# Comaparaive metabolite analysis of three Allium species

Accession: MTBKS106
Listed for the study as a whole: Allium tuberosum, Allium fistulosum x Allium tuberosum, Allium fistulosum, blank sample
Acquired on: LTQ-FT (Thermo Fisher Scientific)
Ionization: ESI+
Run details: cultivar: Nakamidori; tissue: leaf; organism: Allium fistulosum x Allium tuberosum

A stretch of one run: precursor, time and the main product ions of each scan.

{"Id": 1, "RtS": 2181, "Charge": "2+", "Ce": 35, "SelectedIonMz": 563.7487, "mz": [339.152, 341.146, 457.863, 471.697, 477.842, 514.668, 519.577, 532.128, 533.310, 534.177, 534.935, 536.727, 542.936, 545.124, 547.172, 551.905, 554.362, 857.450], "int": [17, 16, 10, 60, 10, 10, 14, 22, 17, 100, 56, 42, 54, 22, 28, 21, 14, 11]}

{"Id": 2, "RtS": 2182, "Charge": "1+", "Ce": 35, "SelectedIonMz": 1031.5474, "mz": [367.202, 452.406, 492.077, 550.123, 619.269, 656.506, 697.341, 715.222, 721.902, 722.643, 740.270, 789.571, 849.562, 868.758, 973.533, 993.948, 1003.024, 1013.577], "int": [20, 20, 28, 17, 33, 14, 54, 13, 37, 17, 48, 67, 24, 100, 32, 40, 22, 20]}

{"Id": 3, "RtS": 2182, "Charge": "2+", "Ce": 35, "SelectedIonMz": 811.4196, "mz": [666.092, 680.149, 681.122, 722.345, 723.118, 727.745, 736.621, 737.495, 788.131, 793.133, 794.058, 801.779, 1065.478, 1066.483, 1164.545, 1165.526, 1221.533, 1222.595], "int": [14, 57, 10, 6, 13, 5, 100, 22, 21, 6, 5, 7, 7, 4, 18, 10, 8, 5]}

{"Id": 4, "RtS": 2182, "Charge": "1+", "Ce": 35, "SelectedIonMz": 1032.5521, "mz": [333.329, 455.062, 503.304, 705.506, 722.481, 723.391, 734.949, 792.723, 836.540, 868.034, 869.110, 870.416, 889.609, 902.497, 928.119, 943.187, 958.733, 1014.950], "int": [24, 39, 28, 32, 34, 46, 24, 14, 15, 46, 33, 100, 61, 15, 19, 48, 33, 14]}

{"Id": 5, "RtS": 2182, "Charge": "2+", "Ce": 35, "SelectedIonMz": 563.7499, "mz": [341.156, 456.184, 456.996, 457.961, 461.725, 462.505, 470.999, 471.793, 530.898, 533.765, 534.377, 535.091, 536.597, 542.671, 545.215, 546.896, 548.382, 554.492], "int": [27, 18, 21, 33, 17, 59, 43, 82, 16, 70, 67, 32, 33, 100, 28, 42, 45, 24]}

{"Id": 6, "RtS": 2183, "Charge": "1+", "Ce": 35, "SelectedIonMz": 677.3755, "mz": [366.168, 433.372, 435.745, 441.087, 442.890, 468.221, 515.370, 535.493, 539.922, 543.352, 548.675, 559.058, 618.851, 622.454, 630.789, 659.165, 660.157, 662.253], "int": [16, 23, 17, 19, 17, 21, 24, 31, 20, 28, 77, 65, 22, 30, 39, 100, 37, 23]}

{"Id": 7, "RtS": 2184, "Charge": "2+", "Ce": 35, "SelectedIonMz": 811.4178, "mz": [666.063, 679.775, 680.392, 681.074, 722.599, 723.519, 736.588, 737.483, 788.063, 793.209, 794.028, 801.726, 1065.501, 1164.545, 1165.599, 1166.554, 1221.546, 1222.526], "int": [13, 28, 25, 15, 12, 4, 100, 22, 22, 7, 7, 4, 7, 20, 8, 4, 7, 6]}

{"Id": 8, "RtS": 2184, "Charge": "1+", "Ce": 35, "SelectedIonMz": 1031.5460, "mz": [607.283, 619.532, 721.741, 731.536, 798.398, 807.516, 817.459, 833.130, 869.365, 884.419, 948.000, 953.466, 961.008, 990.581, 1014.420, 1016.442, 1020.016], "int": [11, 8, 30, 7, 15, 6, 13, 15, 100, 39, 8, 18, 44, 25, 8, 20, 32]}

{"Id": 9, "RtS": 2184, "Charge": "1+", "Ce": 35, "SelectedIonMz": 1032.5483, "mz": [468.023, 490.546, 602.343, 620.278, 700.274, 705.286, 723.558, 810.442, 819.451, 862.257, 870.042, 870.686, 889.908, 898.234, 961.096, 994.719, 1001.344, 1015.893], "int": [19, 7, 6, 5, 9, 5, 13, 5, 9, 18, 100, 12, 9, 18, 10, 9, 14, 12]}

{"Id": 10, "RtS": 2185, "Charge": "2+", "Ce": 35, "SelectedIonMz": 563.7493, "mz": [339.244, 340.099, 341.149, 371.069, 456.818, 457.909, 462.227, 471.660, 475.701, 532.297, 534.142, 534.899, 536.597, 542.606, 545.204, 546.372, 547.157, 552.533], "int": [8, 7, 13, 8, 17, 9, 20, 19, 12, 8, 100, 16, 12, 51, 14, 8, 15, 14]}

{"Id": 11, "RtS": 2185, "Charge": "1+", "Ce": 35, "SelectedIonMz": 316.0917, "mz": [177.052, 216.160, 235.806, 242.302, 254.259, 261.034, 273.103, 274.076, 274.839, 278.769, 280.131, 283.108, 288.185, 290.796, 297.271, 298.294, 300.055, 308.264], "int": [8, 8, 8, 30, 7, 23, 15, 7, 7, 16, 41, 8, 7, 7, 33, 100, 10, 10]}

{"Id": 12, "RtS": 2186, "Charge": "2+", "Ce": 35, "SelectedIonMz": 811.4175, "mz": [666.069, 680.071, 680.974, 722.617, 727.732, 736.575, 737.519, 787.872, 788.601, 793.193, 801.791, 994.465, 1065.473, 1164.558, 1165.564, 1166.558, 1221.526, 1222.533], "int": [12, 49, 12, 13, 6, 100, 19, 11, 13, 5, 7, 4, 7, 14, 10, 4, 6, 4]}

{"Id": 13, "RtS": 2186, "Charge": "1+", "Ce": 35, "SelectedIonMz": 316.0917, "mz": [242.258, 263.188, 274.910, 280.224, 298.102], "int": [4, 16, 2, 41, 100]}

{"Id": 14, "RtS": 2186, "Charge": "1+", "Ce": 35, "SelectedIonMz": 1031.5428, "mz": [400.948, 416.312, 483.524, 515.999, 608.289, 703.294, 721.885, 722.568, 744.997, 785.664, 805.786, 851.356, 869.233, 897.471, 920.768, 930.578, 987.641, 1012.738], "int": [3, 8, 6, 5, 3, 11, 17, 6, 8, 6, 4, 20, 100, 5, 4, 20, 8, 8]}

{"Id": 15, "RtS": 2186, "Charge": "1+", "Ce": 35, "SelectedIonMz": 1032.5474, "mz": [452.548, 572.966, 723.336, 737.735, 740.486, 794.124, 796.910, 810.195, 812.588, 852.533, 866.272, 870.315, 926.237, 968.379, 986.721, 1003.168, 1015.002, 1029.709], "int": [29, 23, 45, 26, 27, 28, 100, 24, 36, 63, 36, 63, 37, 33, 33, 29, 30, 26]}

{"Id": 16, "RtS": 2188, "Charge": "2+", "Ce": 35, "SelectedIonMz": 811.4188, "mz": [665.827, 680.081, 680.956, 722.593, 727.670, 736.580, 737.567, 788.159, 789.081, 792.946, 793.788, 801.865, 1065.452, 1066.418, 1164.537, 1165.554, 1221.605, 1222.612], "int": [6, 50, 8, 11, 4, 100, 22, 20, 5, 4, 7, 8, 8, 4, 17, 10, 6, 5]}

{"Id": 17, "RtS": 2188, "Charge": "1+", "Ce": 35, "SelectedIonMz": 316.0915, "mz": [221.271, 250.185, 261.046, 270.270, 273.302, 280.242, 297.359, 298.223, 307.293, 308.259], "int": [3, 4, 2, 3, 2, 52, 11, 100, 2, 2]}

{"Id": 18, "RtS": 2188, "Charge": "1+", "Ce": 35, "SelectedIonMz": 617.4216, "mz": [209.223, 221.183, 225.131, 233.242, 287.235, 299.249, 364.352, 373.438, 391.451, 459.273, 507.446, 511.275, 525.406, 581.397, 599.330], "int": [2, 8, 3, 4, 4, 3, 4, 2, 3, 2, 2, 4, 100, 5, 19]}

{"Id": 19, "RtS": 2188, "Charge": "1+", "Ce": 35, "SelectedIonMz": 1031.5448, "mz": [377.162, 441.233, 499.163, 703.328, 721.436, 722.416, 726.216, 794.174, 849.793, 869.218, 884.290, 887.376, 947.350, 953.723, 967.738, 1001.608, 1015.887, 1017.884], "int": [7, 27, 17, 14, 17, 42, 9, 9, 11, 100, 8, 11, 34, 23, 11, 19, 22, 31]}

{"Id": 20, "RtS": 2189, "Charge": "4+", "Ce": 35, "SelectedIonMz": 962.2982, "mz": [360.036, 473.098, 572.108, 817.261, 836.113, 846.303, 879.381, 917.066, 1003.727, 1037.483, 1085.805, 1091.839, 1096.078, 1118.160, 1118.944, 1124.927, 1162.643, 1209.363], "int": [9, 9, 12, 13, 8, 18, 54, 26, 20, 27, 8, 100, 12, 9, 14, 63, 17, 11]}

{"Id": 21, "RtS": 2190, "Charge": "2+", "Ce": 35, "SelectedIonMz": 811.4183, "mz": [666.096, 680.105, 680.999, 722.602, 727.688, 736.615, 737.592, 788.139, 788.897, 792.795, 793.583, 801.635, 1065.436, 1066.503, 1164.508, 1165.498, 1221.561, 1222.631], "int": [12, 49, 10, 13, 5, 100, 18, 16, 3, 3, 7, 7, 7, 5, 16, 11, 6, 4]}

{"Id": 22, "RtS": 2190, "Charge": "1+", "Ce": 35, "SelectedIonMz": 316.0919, "mz": [102.073, 147.177, 198.059, 221.104, 242.295, 252.096, 257.152, 260.957, 262.705, 270.296, 272.965, 275.051, 279.290, 280.307, 287.014, 288.073, 298.249, 307.013], "int": [3, 3, 2, 4, 14, 3, 3, 3, 7, 3, 4, 4, 5, 51, 5, 6, 100, 4]}

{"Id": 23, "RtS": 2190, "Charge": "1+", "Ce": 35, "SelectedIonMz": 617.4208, "mz": [209.096, 225.219, 233.222, 235.138, 247.181, 287.295, 299.065, 364.192, 365.270, 387.228, 391.394, 459.168, 511.330, 525.333, 563.475, 581.463, 599.358], "int": [3, 4, 3, 3, 3, 2, 3, 5, 2, 2, 4, 3, 4, 100, 3, 7, 21]}

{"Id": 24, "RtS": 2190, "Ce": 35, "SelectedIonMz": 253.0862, "mz": [129.155, 140.976, 151.096, 153.028, 169.137, 184.984, 197.200, 206.955, 210.097, 216.932, 225.094, 235.047, 238.183, 239.159], "int": [13, 2, 100, 3, 3, 3, 6, 4, 2, 3, 7, 2, 9, 9]}

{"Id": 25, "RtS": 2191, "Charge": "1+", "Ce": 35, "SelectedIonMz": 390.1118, "mz": [164.065, 165.025, 298.082, 299.285, 307.990, 321.872, 331.181, 333.717, 334.835, 343.384, 344.153, 361.218, 362.219, 371.079, 372.213, 373.221, 374.845, 376.021], "int": [13, 16, 22, 31, 100, 31, 18, 22, 12, 17, 19, 13, 41, 35, 83, 18, 19, 13]}

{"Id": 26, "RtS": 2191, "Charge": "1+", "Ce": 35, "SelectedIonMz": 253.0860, "mz": [77.006, 129.090, 151.144, 152.125, 179.153, 185.040, 197.129, 198.215, 211.187, 225.075, 235.138, 238.218, 239.019], "int": [2, 10, 100, 8, 5, 4, 6, 3, 2, 10, 5, 14, 2]}

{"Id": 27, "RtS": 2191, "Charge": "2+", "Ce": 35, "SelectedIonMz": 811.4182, "mz": [665.808, 666.581, 679.900, 680.630, 722.667, 736.570, 737.505, 787.909, 788.659, 793.175, 801.659, 994.434, 1065.427, 1066.436, 1164.508, 1165.537, 1221.645, 1222.661], "int": [9, 7, 32, 25, 12, 100, 17, 11, 8, 5, 5, 4, 7, 4, 17, 10, 7, 4]}

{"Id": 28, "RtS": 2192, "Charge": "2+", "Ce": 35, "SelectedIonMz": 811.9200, "mz": [666.263, 680.278, 681.079, 722.841, 723.580, 728.135, 736.439, 737.052, 737.988, 788.373, 789.061, 794.020, 802.239, 1066.529, 1164.555, 1165.552, 1166.556, 1222.583], "int": [12, 42, 16, 10, 4, 5, 18, 100, 10, 17, 9, 7, 8, 7, 7, 15, 6, 7]}

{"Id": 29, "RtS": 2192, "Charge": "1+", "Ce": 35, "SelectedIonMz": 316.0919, "mz": [263.218, 280.307, 298.248], "int": [18, 47, 100]}

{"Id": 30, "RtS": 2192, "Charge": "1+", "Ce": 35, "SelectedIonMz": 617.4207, "mz": [207.222, 209.248, 221.197, 225.156, 233.209, 247.228, 287.290, 299.298, 364.294, 377.201, 391.333, 507.410, 511.438, 525.351, 563.380, 581.421, 599.417], "int": [2, 2, 10, 3, 4, 2, 2, 3, 2, 2, 3, 3, 3, 100, 3, 5, 20]}
